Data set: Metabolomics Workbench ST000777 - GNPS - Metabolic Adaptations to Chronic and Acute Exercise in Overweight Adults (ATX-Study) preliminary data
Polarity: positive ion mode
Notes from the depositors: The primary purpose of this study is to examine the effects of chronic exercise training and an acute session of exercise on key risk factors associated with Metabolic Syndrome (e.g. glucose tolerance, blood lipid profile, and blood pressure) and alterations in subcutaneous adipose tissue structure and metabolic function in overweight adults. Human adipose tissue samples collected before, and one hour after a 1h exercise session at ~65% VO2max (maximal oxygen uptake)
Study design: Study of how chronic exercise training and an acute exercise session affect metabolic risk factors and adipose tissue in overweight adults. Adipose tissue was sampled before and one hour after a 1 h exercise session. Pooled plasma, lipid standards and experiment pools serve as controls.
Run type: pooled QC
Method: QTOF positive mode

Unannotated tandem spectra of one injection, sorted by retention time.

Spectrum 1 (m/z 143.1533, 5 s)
(101.104, 1.000),(59.060, 0.739),(84.078, 0.442),(102.086, 0.091),(83.044, 0.085)

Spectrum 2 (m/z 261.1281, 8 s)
(98.975, 1.000),(99.981, 0.569),(159.030, 0.557),(200.965, 0.418),(160.031, 0.373),(158.060, 0.278),(157.013, 0.092)

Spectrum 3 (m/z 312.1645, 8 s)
(312.163, 1.000),(183.101, 0.852),(239.164, 0.429),(239.148, 0.375),(133.082, 0.373),(121.065, 0.267),(295.222, 0.208),(89.064, 0.191),(88.114, 0.152),(73.026, 0.069)

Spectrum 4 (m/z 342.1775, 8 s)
(342.181, 1.000),(256.999, 0.473),(204.939, 0.338),(325.157, 0.319),(73.030, 0.252),(255.138, 0.188),(87.046, 0.165),(325.168, 0.106),(88.115, 0.055)

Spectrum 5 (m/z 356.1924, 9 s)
(356.194, 1.000),(227.127, 0.971),(283.175, 0.210),(133.084, 0.140),(165.086, 0.118),(293.158, 0.109),(205.108, 0.088),(57.071, 0.076),(311.165, 0.062),(339.244, 0.061)

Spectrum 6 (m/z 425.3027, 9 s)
(364.958, 1.000),(260.958, 0.395),(215.025, 0.273),(340.179, 0.258),(172.983, 0.184),(59.058, 0.161),(97.076, 0.138),(365.041, 0.133),(258.964, 0.112),(244.917, 0.109)

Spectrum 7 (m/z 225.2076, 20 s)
(102.123, 1.000),(207.034, 0.345),(88.109, 0.234),(151.047, 0.218),(179.040, 0.109),(151.023, 0.096),(183.103, 0.082),(166.042, 0.078),(207.094, 0.056),(149.020, 0.052)

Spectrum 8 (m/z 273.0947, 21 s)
(273.091, 1.000),(191.027, 0.154),(201.035, 0.090),(191.011, 0.066),(213.001, 0.023)

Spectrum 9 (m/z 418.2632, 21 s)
(418.264, 1.000),(401.223, 0.520),(269.996, 0.489),(336.123, 0.439),(268.995, 0.277),(401.244, 0.254),(223.088, 0.168),(188.000, 0.155),(186.989, 0.135),(254.026, 0.135)

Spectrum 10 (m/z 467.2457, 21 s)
(302.944, 1.000),(244.954, 0.434),(138.938, 0.398),(268.999, 0.281),(220.941, 0.271),(286.965, 0.217),(186.996, 0.171),(104.992, 0.138),(384.911, 0.136),(202.966, 0.119)

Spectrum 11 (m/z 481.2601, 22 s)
(481.260, 1.000),(316.916, 0.403),(218.943, 0.299),(300.947, 0.287),(136.941, 0.256),(399.034, 0.118),(398.923, 0.108),(399.064, 0.092),(234.918, 0.091),(235.070, 0.091)

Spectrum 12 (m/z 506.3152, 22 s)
(506.312, 1.000),(489.292, 0.531),(446.073, 0.300),(342.164, 0.197),(260.135, 0.172),(424.239, 0.146),(186.994, 0.146),(342.091, 0.131),(260.065, 0.115),(424.115, 0.110)

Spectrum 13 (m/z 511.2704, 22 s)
(346.989, 1.000),(347.037, 0.547),(284.969, 0.488),(265.026, 0.471),(429.077, 0.441),(186.997, 0.437),(345.985, 0.425),(264.989, 0.414),(429.228, 0.410),(264.933, 0.347)

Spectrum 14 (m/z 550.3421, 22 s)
(468.148, 1.000),(490.107, 0.930),(479.184, 0.828),(533.320, 0.776),(452.165, 0.670),(304.124, 0.660),(268.993, 0.620),(284.966, 0.426),(462.937, 0.362),(302.941, 0.329)

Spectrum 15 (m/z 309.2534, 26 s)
(309.254, 1.000),(236.164, 0.240),(292.201, 0.213),(123.117, 0.115),(249.148, 0.054),(170.113, 0.030),(81.073, 0.024),(194.077, 0.021),(208.165, 0.021),(166.082, 0.016)

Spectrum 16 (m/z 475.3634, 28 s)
(475.365, 1.000),(376.260, 0.683),(88.112, 0.137),(100.114, 0.057),(89.117, 0.045),(293.187, 0.023),(302.184, 0.022)

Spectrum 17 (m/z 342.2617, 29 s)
(88.114, 1.000),(58.067, 0.671),(325.168, 0.500),(219.103, 0.478),(100.109, 0.369),(325.189, 0.333),(307.181, 0.324),(166.090, 0.238),(102.126, 0.187),(152.060, 0.171)

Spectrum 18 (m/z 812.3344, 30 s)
(425.136, 1.000),(426.139, 0.940),(398.239, 0.026)

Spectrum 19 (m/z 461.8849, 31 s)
(416.216, 1.000),(136.086, 0.302),(119.087, 0.242),(281.148, 0.186),(120.090, 0.172),(445.179, 0.117),(129.054, 0.095),(74.098, 0.064),(445.201, 0.059),(282.142, 0.047)

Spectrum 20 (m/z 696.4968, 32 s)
(321.253, 1.000),(696.504, 0.635),(409.164, 0.192),(410.162, 0.065),(248.164, 0.058),(398.239, 0.046),(310.235, 0.046),(309.253, 0.026),(415.211, 0.022),(310.124, 0.021)

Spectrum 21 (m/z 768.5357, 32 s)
(376.260, 1.000),(393.287, 0.628),(768.538, 0.181),(751.511, 0.128)

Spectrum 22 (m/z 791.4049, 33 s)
(387.180, 1.000),(388.184, 0.970),(404.205, 0.566),(405.210, 0.560),(267.124, 0.118),(416.214, 0.102),(105.071, 0.093),(415.221, 0.058),(268.126, 0.055),(121.065, 0.052)

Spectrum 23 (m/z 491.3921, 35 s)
(257.163, 1.000),(409.162, 0.549),(491.396, 0.224),(116.145, 0.195),(431.113, 0.042),(431.170, 0.025),(390.257, 0.024),(120.087, 0.022)

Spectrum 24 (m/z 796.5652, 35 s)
(410.167, 1.000),(409.163, 0.934),(421.318, 0.379),(376.261, 0.141),(796.568, 0.037)

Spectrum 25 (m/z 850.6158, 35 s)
(475.366, 1.000),(850.611, 0.145),(790.463, 0.143),(376.260, 0.133),(790.502, 0.034),(616.181, 0.031),(417.223, 0.027),(414.203, 0.025),(473.862, 0.021),(474.235, 0.021)

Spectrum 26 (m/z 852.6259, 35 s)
(477.380, 1.000),(438.199, 0.945),(437.194, 0.920),(852.629, 0.073),(476.367, 0.072),(102.129, 0.032),(475.365, 0.022)

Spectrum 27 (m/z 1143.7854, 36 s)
(393.287, 1.000),(768.538, 0.762),(376.260, 0.580),(751.511, 0.279),(1143.790, 0.233)

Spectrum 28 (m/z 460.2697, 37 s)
(460.270, 1.000),(415.210, 0.585),(119.087, 0.312),(135.079, 0.083),(281.136, 0.065),(117.071, 0.024),(236.189, 0.020),(236.174, 0.018),(129.056, 0.012)

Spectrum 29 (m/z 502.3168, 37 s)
(502.314, 1.000),(88.113, 0.305),(415.211, 0.045),(119.087, 0.042),(415.234, 0.032),(88.078, 0.024),(235.186, 0.010)

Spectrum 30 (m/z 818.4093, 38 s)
(415.211, 1.000),(432.238, 0.478),(818.414, 0.357),(387.178, 0.338),(404.211, 0.129),(119.085, 0.127),(281.139, 0.075),(135.079, 0.048),(397.202, 0.043),(267.120, 0.024)

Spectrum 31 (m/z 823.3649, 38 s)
(437.194, 1.000),(823.359, 0.299),(409.162, 0.231)

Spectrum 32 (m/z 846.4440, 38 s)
(415.212, 1.000),(432.237, 0.456),(846.440, 0.292),(119.086, 0.116),(281.139, 0.056),(397.201, 0.032),(135.081, 0.031),(295.115, 0.024)

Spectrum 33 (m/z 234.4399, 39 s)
(173.082, 1.000),(217.103, 0.974),(86.099, 0.800),(113.953, 0.656),(155.067, 0.343),(131.962, 0.224),(145.125, 0.156),(58.070, 0.148),(174.010, 0.110),(111.044, 0.091)

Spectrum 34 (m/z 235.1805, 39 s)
(86.098, 1.000),(235.180, 0.498),(58.069, 0.113)

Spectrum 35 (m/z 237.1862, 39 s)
(237.186, 1.000),(86.098, 0.210),(87.100, 0.204),(88.105, 0.055),(58.069, 0.016),(60.083, 0.010),(59.073, 0.009),(98.975, 0.009)

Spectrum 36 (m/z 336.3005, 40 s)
(235.181, 1.000),(102.129, 0.154),(86.098, 0.110),(336.301, 0.033)

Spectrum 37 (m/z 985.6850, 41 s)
(235.181, 1.000),(610.432, 0.742),(985.678, 0.265)

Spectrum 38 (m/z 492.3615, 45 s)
(258.166, 1.000),(257.163, 0.996),(88.114, 0.210),(475.297, 0.186),(393.267, 0.169),(419.232, 0.138),(363.177, 0.099),(251.050, 0.064),(88.077, 0.043),(100.115, 0.043)

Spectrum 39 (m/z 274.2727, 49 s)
(167.994, 1.000),(274.276, 0.365),(212.238, 0.159),(107.053, 0.074),(135.012, 0.029),(239.198, 0.022)

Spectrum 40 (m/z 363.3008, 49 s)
(363.301, 1.000),(290.213, 0.258),(123.119, 0.070),(346.178, 0.047),(242.980, 0.039),(280.173, 0.032),(178.082, 0.025),(165.084, 0.024),(164.079, 0.024),(224.161, 0.019)

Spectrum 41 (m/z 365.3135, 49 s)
(365.318, 1.000),(292.229, 0.143),(123.117, 0.092),(226.182, 0.046),(264.234, 0.034),(222.155, 0.026),(226.201, 0.018),(81.071, 0.016),(337.169, 0.011),(84.082, 0.011)

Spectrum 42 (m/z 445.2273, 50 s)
(445.234, 1.000),(59.063, 0.137),(202.966, 0.043),(220.975, 0.039),(102.123, 0.038),(428.312, 0.021),(333.084, 0.020),(333.105, 0.011),(280.952, 0.010)

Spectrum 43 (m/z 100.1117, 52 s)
(55.057, 1.000),(100.114, 0.943),(83.088, 0.746),(53.041, 0.033),(58.070, 0.030)

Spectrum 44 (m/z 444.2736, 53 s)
(427.308, 1.000),(102.129, 0.471),(444.278, 0.455),(315.187, 0.313),(133.086, 0.193),(315.169, 0.159),(277.216, 0.102),(121.065, 0.084),(177.110, 0.081),(395.276, 0.069)

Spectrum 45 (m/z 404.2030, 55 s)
(387.182, 1.000),(105.071, 0.249),(404.208, 0.198),(121.066, 0.144),(267.120, 0.089),(281.106, 0.074),(147.068, 0.052),(129.053, 0.039),(299.939, 0.037),(93.071, 0.037)

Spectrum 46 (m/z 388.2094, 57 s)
(388.205, 1.000),(371.313, 0.309),(163.076, 0.154),(88.114, 0.151),(91.052, 0.077),(105.069, 0.041)

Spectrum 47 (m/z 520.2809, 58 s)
(520.277, 1.000),(88.113, 0.408),(503.309, 0.257),(518.626, 0.033),(415.921, 0.029)

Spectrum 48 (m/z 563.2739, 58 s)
(563.273, 1.000),(59.063, 0.115)

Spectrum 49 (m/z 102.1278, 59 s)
(102.130, 1.000),(60.047, 0.348),(60.084, 0.174),(74.102, 0.011),(58.069, 0.008)

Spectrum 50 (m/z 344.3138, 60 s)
(327.078, 1.000),(327.011, 0.627),(98.985, 0.311),(174.992, 0.305),(251.000, 0.304),(344.318, 0.130),(251.053, 0.107),(215.028, 0.079),(327.204, 0.074),(153.068, 0.061)

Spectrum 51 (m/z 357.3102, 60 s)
(228.136, 1.000),(357.309, 0.678),(59.066, 0.460),(227.130, 0.249),(59.059, 0.106),(121.066, 0.091)

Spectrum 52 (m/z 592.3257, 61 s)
(592.327, 1.000),(88.114, 0.264),(371.170, 0.095),(512.421, 0.056)

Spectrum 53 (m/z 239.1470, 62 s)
(239.143, 1.000),(163.074, 0.192),(197.090, 0.144),(105.035, 0.084),(110.025, 0.043),(170.085, 0.036),(154.085, 0.034),(154.095, 0.034),(113.047, 0.029),(84.084, 0.025)

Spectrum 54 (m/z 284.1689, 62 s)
(239.150, 1.000),(267.140, 0.845),(284.170, 0.655),(133.085, 0.234),(207.177, 0.212),(89.060, 0.150),(73.031, 0.139),(267.187, 0.107),(249.183, 0.082),(235.180, 0.080)

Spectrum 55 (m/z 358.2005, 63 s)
(358.199, 1.000),(341.089, 0.724),(341.103, 0.449),(313.131, 0.165),(341.203, 0.154),(313.156, 0.110),(88.112, 0.098),(149.022, 0.076),(229.044, 0.031)

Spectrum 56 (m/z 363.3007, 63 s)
(363.302, 1.000),(290.212, 0.325),(241.023, 0.062),(123.120, 0.041),(98.977, 0.018),(242.986, 0.014),(346.199, 0.011),(242.941, 0.010)

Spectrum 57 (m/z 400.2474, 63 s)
(400.251, 1.000),(88.113, 0.757),(383.277, 0.237),(271.155, 0.181),(300.157, 0.103),(199.069, 0.088),(209.117, 0.068),(327.194, 0.064),(89.058, 0.050),(88.078, 0.047)

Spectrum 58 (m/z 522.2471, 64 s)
(522.254, 1.000),(505.225, 0.889),(385.167, 0.108),(105.071, 0.085),(119.050, 0.060)

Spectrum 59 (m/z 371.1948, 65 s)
(59.062, 1.000),(354.365, 0.269)

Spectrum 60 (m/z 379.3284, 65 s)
(379.333, 1.000),(214.955, 0.681),(100.114, 0.286),(306.247, 0.219),(258.975, 0.149),(101.116, 0.110),(256.965, 0.109),(258.952, 0.101),(258.964, 0.082),(319.152, 0.075)

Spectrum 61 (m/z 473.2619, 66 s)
(473.260, 1.000),(400.229, 0.187),(59.064, 0.024)

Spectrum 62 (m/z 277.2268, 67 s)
(277.226, 1.000),(157.016, 0.157),(86.098, 0.117),(98.979, 0.117),(258.950, 0.077),(217.074, 0.073),(217.036, 0.030),(108.061, 0.014),(216.992, 0.010),(159.032, 0.009)

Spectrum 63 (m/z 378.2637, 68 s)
(378.260, 1.000),(100.112, 0.960),(256.963, 0.427),(257.965, 0.328),(279.091, 0.148),(83.087, 0.128),(305.227, 0.103),(295.184, 0.101),(185.087, 0.080),(55.062, 0.022)

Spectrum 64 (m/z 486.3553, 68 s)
(486.354, 1.000),(88.113, 0.279),(399.249, 0.097),(100.116, 0.069),(469.194, 0.044),(383.121, 0.040),(387.189, 0.010)

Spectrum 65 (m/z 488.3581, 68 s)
(488.354, 1.000),(471.329, 0.495),(359.205, 0.186),(391.342, 0.107),(277.216, 0.068),(233.191, 0.053),(133.088, 0.045),(408.367, 0.040),(89.056, 0.029),(165.087, 0.027)

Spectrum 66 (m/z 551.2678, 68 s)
(551.268, 1.000),(534.258, 0.162),(491.146, 0.157),(59.062, 0.110),(119.082, 0.066),(59.073, 0.031),(399.167, 0.020),(119.096, 0.011)

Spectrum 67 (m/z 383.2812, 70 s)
(301.139, 1.000),(130.935, 0.441),(322.992, 0.305),(172.978, 0.209),(256.963, 0.182),(172.951, 0.179),(320.250, 0.162),(278.969, 0.114),(218.946, 0.101),(176.111, 0.090)

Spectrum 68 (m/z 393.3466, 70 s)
(376.259, 1.000),(393.348, 0.284),(302.190, 0.051),(320.257, 0.043),(293.188, 0.031),(292.203, 0.031),(272.941, 0.024),(209.128, 0.022)

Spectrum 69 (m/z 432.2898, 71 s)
(415.217, 1.000),(432.289, 0.407),(119.086, 0.335),(88.114, 0.278),(397.202, 0.186),(415.247, 0.143),(102.126, 0.102),(387.184, 0.092),(372.245, 0.090),(135.083, 0.072)

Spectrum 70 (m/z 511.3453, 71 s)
(494.215, 1.000),(478.355, 0.725),(390.241, 0.221),(376.139, 0.206),(477.336, 0.170),(88.114, 0.155),(416.168, 0.116),(511.339, 0.088),(306.181, 0.050),(119.084, 0.040)

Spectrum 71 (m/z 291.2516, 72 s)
(247.014, 1.000)

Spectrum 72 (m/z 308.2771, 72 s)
(291.254, 1.000),(235.181, 0.424),(225.159, 0.246),(248.124, 0.129),(188.032, 0.084),(151.100, 0.050)

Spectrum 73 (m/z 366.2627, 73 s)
(88.113, 1.000),(366.263, 0.345),(279.093, 0.191),(349.205, 0.038),(265.126, 0.033),(324.184, 0.022)

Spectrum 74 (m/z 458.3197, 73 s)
(458.322, 1.000),(449.811, 0.356),(399.240, 0.191),(291.226, 0.082),(338.220, 0.044),(89.064, 0.023)

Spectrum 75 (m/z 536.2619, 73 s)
(519.236, 1.000),(536.268, 0.486),(399.185, 0.253),(281.067, 0.193),(105.071, 0.168),(415.025, 0.134),(415.978, 0.101),(279.128, 0.082),(257.963, 0.079),(221.085, 0.073)

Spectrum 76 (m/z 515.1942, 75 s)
(515.195, 1.000),(392.890, 0.020),(88.115, 0.019)

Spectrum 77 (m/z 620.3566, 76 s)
(620.358, 1.000),(88.114, 0.136),(540.440, 0.056),(603.402, 0.018),(603.430, 0.018),(603.199, 0.012)

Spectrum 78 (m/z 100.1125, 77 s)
(55.057, 1.000),(100.115, 0.875),(83.088, 0.780),(67.056, 0.035)

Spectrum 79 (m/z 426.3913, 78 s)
(88.113, 1.000),(325.233, 0.831),(100.113, 0.537),(426.395, 0.352),(391.280, 0.203),(217.968, 0.202),(321.951, 0.184),(366.152, 0.131),(84.083, 0.031)

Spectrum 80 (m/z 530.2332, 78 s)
(530.232, 1.000),(389.269, 0.101),(438.188, 0.043)

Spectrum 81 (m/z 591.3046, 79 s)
(591.300, 1.000),(574.414, 0.406),(59.066, 0.106),(573.391, 0.106),(573.424, 0.106),(291.229, 0.094),(133.087, 0.077),(248.198, 0.052),(165.089, 0.014)

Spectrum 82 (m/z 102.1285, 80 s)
(102.130, 1.000),(60.047, 0.495),(60.085, 0.221),(58.067, 0.016),(74.100, 0.012)

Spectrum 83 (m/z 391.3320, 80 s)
(149.024, 1.000),(391.330, 0.601),(318.243, 0.162),(167.033, 0.098),(279.159, 0.088),(113.133, 0.037),(71.088, 0.032),(123.115, 0.032),(373.963, 0.024),(57.073, 0.023)

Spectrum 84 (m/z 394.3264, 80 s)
(377.263, 1.000),(227.201, 0.452),(394.329, 0.248),(229.933, 0.093),(303.189, 0.064),(195.119, 0.048),(321.261, 0.048),(100.111, 0.040),(302.193, 0.031),(377.314, 0.030)

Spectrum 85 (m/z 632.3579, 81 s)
(632.354, 1.000),(542.140, 0.266),(570.165, 0.210),(498.140, 0.199),(614.152, 0.188),(533.249, 0.181),(573.187, 0.179),(614.176, 0.151),(495.125, 0.131),(570.149, 0.124)

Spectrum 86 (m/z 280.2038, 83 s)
(98.976, 1.000),(159.032, 0.683),(280.202, 0.494),(160.035, 0.488),(202.052, 0.339),(99.980, 0.284),(220.093, 0.274),(150.026, 0.259),(149.020, 0.209),(160.000, 0.181)

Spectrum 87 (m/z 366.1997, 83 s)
(279.090, 1.000),(88.114, 0.522),(366.200, 0.249),(201.045, 0.138),(100.115, 0.078)

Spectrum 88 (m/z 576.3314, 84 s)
(576.331, 1.000),(88.113, 0.247),(496.428, 0.224),(479.403, 0.034),(283.172, 0.024),(479.378, 0.019),(516.081, 0.013),(412.117, 0.011),(472.127, 0.010),(416.946, 0.009)

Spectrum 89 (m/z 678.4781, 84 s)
(678.474, 1.000),(618.180, 0.750),(661.457, 0.126),(617.180, 0.087),(291.234, 0.033),(559.166, 0.027),(535.309, 0.021),(133.086, 0.021),(247.208, 0.019)

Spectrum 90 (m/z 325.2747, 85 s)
(223.147, 1.000),(88.117, 0.512),(267.169, 0.162),(84.082, 0.091),(113.039, 0.053)

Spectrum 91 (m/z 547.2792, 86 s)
(547.285, 1.000),(530.375, 0.330),(383.144, 0.110),(59.064, 0.109),(529.377, 0.085),(425.152, 0.079),(529.365, 0.077),(383.132, 0.075),(119.081, 0.063),(89.063, 0.059)

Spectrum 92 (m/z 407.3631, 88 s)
(407.367, 1.000),(334.266, 0.297),(268.227, 0.149),(282.055, 0.058),(243.017, 0.041),(241.056, 0.040),(123.115, 0.039),(208.034, 0.038),(284.996, 0.029),(347.213, 0.016)

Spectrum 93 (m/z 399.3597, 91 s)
(338.965, 1.000),(256.971, 0.612),(296.292, 0.388),(299.164, 0.210),(59.065, 0.111),(339.189, 0.084),(199.072, 0.063),(88.112, 0.043),(198.968, 0.021),(180.986, 0.020)

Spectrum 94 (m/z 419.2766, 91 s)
(419.280, 1.000),(339.294, 0.061),(359.062, 0.050),(298.933, 0.023)

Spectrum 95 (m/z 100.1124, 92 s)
(55.057, 1.000),(100.115, 0.827),(83.087, 0.783),(53.041, 0.056)

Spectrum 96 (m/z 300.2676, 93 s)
(283.175, 1.000),(300.270, 0.281),(133.087, 0.226),(177.111, 0.102),(89.062, 0.089),(123.114, 0.049),(88.117, 0.042),(100.112, 0.022)

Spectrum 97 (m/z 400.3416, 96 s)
(383.280, 1.000),(271.152, 0.809),(88.113, 0.523),(327.202, 0.261),(121.063, 0.176),(355.202, 0.164),(165.089, 0.148),(339.967, 0.136),(297.302, 0.102),(89.060, 0.087)

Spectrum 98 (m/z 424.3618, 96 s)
(407.259, 1.000),(155.010, 0.582),(424.358, 0.296),(239.151, 0.290),(407.297, 0.118),(95.090, 0.107),(235.247, 0.090),(407.230, 0.089),(364.338, 0.084),(88.120, 0.041)

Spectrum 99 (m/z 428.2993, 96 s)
(428.305, 1.000),(271.152, 0.341),(271.169, 0.069),(102.128, 0.065),(299.155, 0.064),(121.064, 0.061),(411.299, 0.056),(165.090, 0.048),(88.115, 0.047),(271.176, 0.030)

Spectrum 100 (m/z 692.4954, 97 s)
(692.492, 1.000),(632.162, 0.157),(675.466, 0.108)
